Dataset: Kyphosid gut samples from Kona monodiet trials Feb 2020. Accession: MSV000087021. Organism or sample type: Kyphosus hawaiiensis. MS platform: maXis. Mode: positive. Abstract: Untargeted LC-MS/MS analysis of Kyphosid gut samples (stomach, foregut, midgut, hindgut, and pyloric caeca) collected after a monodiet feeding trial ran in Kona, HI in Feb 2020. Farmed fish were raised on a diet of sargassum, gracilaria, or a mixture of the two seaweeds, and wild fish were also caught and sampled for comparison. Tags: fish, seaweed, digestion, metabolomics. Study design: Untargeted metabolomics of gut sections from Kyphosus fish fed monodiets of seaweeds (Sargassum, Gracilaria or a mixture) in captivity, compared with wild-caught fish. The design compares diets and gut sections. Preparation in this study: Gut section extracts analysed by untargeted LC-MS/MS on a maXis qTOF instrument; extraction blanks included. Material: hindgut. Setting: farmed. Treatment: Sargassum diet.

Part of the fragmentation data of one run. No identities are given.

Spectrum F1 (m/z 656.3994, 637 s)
strong (>30%): 599.445 598.442
medium (5-30%): 600.449 356.218
weak (<5%): 357.221

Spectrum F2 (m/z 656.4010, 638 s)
strong (>30%): 599.445 598.442
medium (5-30%): 600.451 356.219
weak (<5%): 357.221 164.920

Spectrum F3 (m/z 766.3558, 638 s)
strong (>30%): 599.446 598.442
medium (5-30%): 600.449 356.216
weak (<5%): 695.504

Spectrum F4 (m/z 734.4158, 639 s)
strong (>30%): 599.446 598.442
medium (5-30%): 600.445 356.216
weak (<5%): 666.435 598.385 357.220

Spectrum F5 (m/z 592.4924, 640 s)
strong (>30%): 592.492
medium (5-30%): 532.472
weak (<5%): 589.552 589.248 534.479 533.473 356.217 164.921 142.938 121.062

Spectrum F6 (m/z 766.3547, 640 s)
strong (>30%): 599.446 598.442
medium (5-30%): 600.445 356.219
weak (<5%): 357.221

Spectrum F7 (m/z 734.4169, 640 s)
strong (>30%): 599.445 598.441
medium (5-30%): 600.452 356.217
weak (<5%): 666.422

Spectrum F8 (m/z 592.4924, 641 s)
strong (>30%): 592.490
medium (5-30%): 589.245 533.474 532.470 356.215 164.921
weak (<5%): 590.475 589.555 364.286 142.940

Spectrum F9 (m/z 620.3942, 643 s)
strong (>30%): 620.392 540.006
medium (5-30%): 558.014 477.990 475.989 455.985 415.974 393.970 382.200
weak (<5%): 331.952

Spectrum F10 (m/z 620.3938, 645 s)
strong (>30%): 620.394
medium (5-30%): 558.016 540.008 477.990 382.198
weak (<5%): 475.993 455.985 415.977 408.180 383.204

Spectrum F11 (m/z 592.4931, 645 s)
strong (>30%): 590.476
medium (5-30%): 592.485 348.252 164.921
weak (<5%): 589.555 226.953 158.965 142.937

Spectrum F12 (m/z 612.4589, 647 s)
strong (>30%): 612.458 370.233
medium (5-30%): 371.237
weak (<5%): 610.342 609.342

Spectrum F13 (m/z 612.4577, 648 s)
strong (>30%): 612.458 370.234
medium (5-30%): 371.236
weak (<5%): 610.340 609.338 287.196

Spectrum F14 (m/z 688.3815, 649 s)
strong (>30%): 621.397 620.395
medium (5-30%): 685.433 622.396
weak (<5%): 382.199

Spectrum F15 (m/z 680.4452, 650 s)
strong (>30%): 620.392 613.462 612.458
medium (5-30%): 622.399 621.396 614.461 370.233 273.182
weak (<5%): 513.387 382.204

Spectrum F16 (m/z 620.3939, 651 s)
strong (>30%): 620.394
medium (5-30%): 540.006 383.204 382.201
weak (<5%): 558.014 477.990 475.992 455.987 408.178 393.972

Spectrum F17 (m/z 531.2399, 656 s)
strong (>30%): 531.239 529.223
medium (5-30%): 518.227 459.252 458.243 457.242 456.233
weak (<5%): 529.407 460.261 442.217

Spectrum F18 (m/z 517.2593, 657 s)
strong (>30%): 517.260
medium (5-30%): 515.362 488.224
weak (<5%): 515.442

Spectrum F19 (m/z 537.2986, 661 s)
strong (>30%): 142.939
medium (5-30%): 537.292 535.271 534.261 264.268 221.115 195.100 181.084 144.937 123.042

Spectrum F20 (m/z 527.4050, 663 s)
strong (>30%): 287.196 273.181
medium (5-30%): 527.401 525.293 310.279 288.196 285.180 274.182 158.963 123.041

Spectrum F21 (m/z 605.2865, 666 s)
strong (>30%): 164.921
medium (5-30%): 142.939

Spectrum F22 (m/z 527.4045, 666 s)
strong (>30%): 273.180
medium (5-30%): 527.405 299.196 287.196 274.183

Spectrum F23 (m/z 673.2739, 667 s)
strong (>30%): 232.908 164.921
medium (5-30%): 620.397 142.940
weak (<5%): 166.917

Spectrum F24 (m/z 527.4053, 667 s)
strong (>30%): 273.180
medium (5-30%): 527.406 299.197 287.196 274.183
weak (<5%): 301.211

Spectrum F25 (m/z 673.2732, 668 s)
strong (>30%): 232.908 164.921
medium (5-30%): 166.919 142.939
weak (<5%): 671.539 234.902

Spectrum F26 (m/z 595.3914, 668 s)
strong (>30%): 527.404 273.181 164.920
medium (5-30%): 593.475 528.409 299.196 287.196 274.182 158.965 142.939

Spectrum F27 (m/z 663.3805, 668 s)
strong (>30%): 527.403 273.181 164.920
medium (5-30%): 660.535 620.390 528.405 232.905 226.949 222.879 142.938

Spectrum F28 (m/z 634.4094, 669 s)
strong (>30%): 634.407 164.920
medium (5-30%): 632.395 396.213 226.951
weak (<5%): 397.218 222.875 158.963 142.940 90.979

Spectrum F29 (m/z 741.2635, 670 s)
strong (>30%): 232.908 164.920
medium (5-30%): 739.692 738.619 300.894 234.904 142.938
weak (<5%): 739.634 673.271 166.916

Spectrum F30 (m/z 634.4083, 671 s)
strong (>30%): 634.408
medium (5-30%): 632.390 397.217 396.217 226.952 164.920
weak (<5%): 394.199 158.961 142.938 123.042

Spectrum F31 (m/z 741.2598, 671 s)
strong (>30%): 232.907 164.921
medium (5-30%): 738.626 673.277 620.391 300.894 142.940
weak (<5%): 210.927 179.069 166.920

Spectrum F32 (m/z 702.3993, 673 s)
strong (>30%): 635.414 634.408
medium (5-30%): 646.373 645.369 636.415 632.390 164.920 142.939
weak (<5%): 633.400 396.220

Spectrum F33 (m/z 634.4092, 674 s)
strong (>30%): 634.410
medium (5-30%): 397.220 396.217 164.921
weak (<5%): 632.392 631.515 398.216 394.202 226.951 142.938

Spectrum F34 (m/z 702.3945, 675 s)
strong (>30%): 635.410 634.409
medium (5-30%): 636.411 396.214 142.939
weak (<5%): 632.393 226.951 164.922

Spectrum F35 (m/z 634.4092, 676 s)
strong (>30%): 634.410
medium (5-30%): 396.215 164.920
weak (<5%): 632.394 422.201 398.214 397.218 226.954 142.939 90.977

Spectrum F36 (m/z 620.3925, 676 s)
strong (>30%): 620.393 142.939
medium (5-30%): 558.013 540.004 537.299 477.989 383.200 382.201 164.921
weak (<5%): 393.966

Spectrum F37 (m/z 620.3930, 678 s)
strong (>30%): 620.393 142.939
medium (5-30%): 558.020 540.005 537.298 477.993 383.202 382.201 164.920
weak (<5%): 144.934

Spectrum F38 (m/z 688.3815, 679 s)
strong (>30%): 621.396 620.393
medium (5-30%): 685.437 634.418 622.395 382.200 164.921 142.939
weak (<5%): 686.440 181.086

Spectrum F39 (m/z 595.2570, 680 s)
strong (>30%): 164.920 142.939
medium (5-30%): 287.196 226.950 166.918
weak (<5%): 592.415 511.276 273.180 90.976 83.061

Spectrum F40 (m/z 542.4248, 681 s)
strong (>30%): 287.196
medium (5-30%): 299.196 288.199
weak (<5%): 542.429 301.213 144.936

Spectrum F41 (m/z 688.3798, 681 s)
strong (>30%): 621.397 620.393
medium (5-30%): 686.549 686.437 685.432 634.409 622.400 382.200 164.920 142.939

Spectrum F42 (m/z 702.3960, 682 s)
strong (>30%): 635.412 634.409
medium (5-30%): 636.415 142.938
weak (<5%): 396.216

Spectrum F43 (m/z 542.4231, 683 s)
strong (>30%): 287.196
medium (5-30%): 542.426 522.525 301.211 299.197 288.198 144.936 142.938 123.043
weak (<5%): 285.178

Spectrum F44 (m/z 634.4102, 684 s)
strong (>30%): 634.409
medium (5-30%): 397.219 396.217
weak (<5%): 632.389 422.198 398.213 226.951 164.921 142.936

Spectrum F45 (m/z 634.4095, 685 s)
strong (>30%): 634.410
medium (5-30%): 396.217
weak (<5%): 632.396 422.200 398.217 397.218 164.921

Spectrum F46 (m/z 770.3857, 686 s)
strong (>30%): 635.415 634.410
medium (5-30%): 703.403 702.397 636.410 164.919
weak (<5%): 632.391 226.953 142.939

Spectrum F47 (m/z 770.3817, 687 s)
strong (>30%): 634.410
medium (5-30%): 702.396 636.411 635.413 226.954 164.921
weak (<5%): 768.559 396.221 142.938

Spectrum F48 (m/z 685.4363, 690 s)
strong (>30%): 685.436
medium (5-30%): 620.392
weak (<5%): 622.396 621.399 382.196 164.922 142.939

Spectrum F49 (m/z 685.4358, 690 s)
strong (>30%): 685.436
medium (5-30%): 620.393
weak (<5%): 621.396 164.921 142.938

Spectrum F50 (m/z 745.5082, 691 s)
strong (>30%): 164.920 83.062
medium (5-30%): 685.438 620.393 234.903 232.909 166.916 142.939
weak (<5%): 743.589 612.424

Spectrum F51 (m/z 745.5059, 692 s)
strong (>30%): 164.921 83.062
medium (5-30%): 686.443 620.393 300.898 232.906 142.939 84.065
weak (<5%): 685.431 234.905

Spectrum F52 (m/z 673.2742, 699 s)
strong (>30%): 232.909 164.921 142.939
weak (<5%): 634.407 396.217 234.905

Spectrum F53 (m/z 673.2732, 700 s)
strong (>30%): 232.908 164.921
medium (5-30%): 142.939
weak (<5%): 634.409

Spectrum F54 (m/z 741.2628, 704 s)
strong (>30%): 232.908 164.921
medium (5-30%): 300.896 166.917 142.939
weak (<5%): 738.623 537.305 234.907 210.925 182.930

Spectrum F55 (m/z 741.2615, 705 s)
strong (>30%): 232.908 164.921
medium (5-30%): 739.634 300.894 210.925 142.939
weak (<5%): 672.428 237.109 234.903 158.964

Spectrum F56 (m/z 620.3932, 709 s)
strong (>30%): 620.393 142.939
medium (5-30%): 558.019 540.007 537.299 477.990 475.992 382.197 164.921
weak (<5%): 393.968

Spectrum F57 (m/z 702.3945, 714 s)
strong (>30%): 635.411 634.408
medium (5-30%): 636.411 226.951
weak (<5%): 396.216

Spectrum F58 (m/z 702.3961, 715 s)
strong (>30%): 635.411 634.409
medium (5-30%): 636.415 396.216 226.951

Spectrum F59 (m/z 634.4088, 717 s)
strong (>30%): 634.409
medium (5-30%): 396.216
weak (<5%): 422.197 410.232 398.216 397.220 382.203 226.951 158.963 90.978

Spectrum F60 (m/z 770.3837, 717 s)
strong (>30%): 635.412 634.408
medium (5-30%): 702.396 636.410 226.952 164.920
weak (<5%): 703.405 396.211
